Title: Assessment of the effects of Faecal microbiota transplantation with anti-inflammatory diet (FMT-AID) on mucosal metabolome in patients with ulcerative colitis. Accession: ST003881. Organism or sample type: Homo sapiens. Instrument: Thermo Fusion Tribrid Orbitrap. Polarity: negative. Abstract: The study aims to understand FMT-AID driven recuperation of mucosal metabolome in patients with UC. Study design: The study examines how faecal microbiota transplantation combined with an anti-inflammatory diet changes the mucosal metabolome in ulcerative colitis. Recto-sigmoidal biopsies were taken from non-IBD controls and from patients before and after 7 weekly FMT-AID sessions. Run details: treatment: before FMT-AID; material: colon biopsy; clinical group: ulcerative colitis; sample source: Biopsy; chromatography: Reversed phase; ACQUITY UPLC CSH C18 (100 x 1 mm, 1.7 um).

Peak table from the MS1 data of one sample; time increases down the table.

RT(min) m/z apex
2.44 405.1046 2.0e4
2.44 231.0987 2.0e4
2.44 410.0783 1.6e4
2.44 243.0125 1.5e4
2.44 306.0683 1.3e4
2.44 478.0657 1.1e4
2.44 413.0866 9.8e3
2.44 613.1345 9.1e3
2.44 258.9772 8.5e3
2.44 305.9993 8.5e3
2.47 91.0012 3.7e4
2.47 289.0572 2.9e4
2.47 243.0537 2.5e4
2.47 411.0683 1.5e4
2.47 541.1730 1.3e4
2.47 384.0292 1.3e4
2.47 297.1194 1.0e4
2.50 289.1240 1.8e4
2.50 243.1056 1.6e4
2.50 361.9976 1.3e4
2.50 446.1182 1.0e4
2.53 189.0404 1.2e5
2.53 88.0402 8.1e4
2.53 142.0508 6.0e4
2.53 198.0384 5.6e4
2.53 91.0130 4.1e4
2.53 91.0014 3.1e4
2.53 325.0446 2.9e4
2.53 260.0089 1.8e4
2.53 342.9875 1.7e4
2.53 333.0577 1.7e4
2.53 289.0800 1.6e4
2.53 124.9913 1.4e4
2.53 175.0611 1.3e4
2.53 317.0629 8.9e3
2.56 341.0298 1.2e5
2.56 319.0784 1.2e5
2.56 357.0553 1.0e5
2.56 473.0740 9.4e4
2.56 387.9849 8.4e4
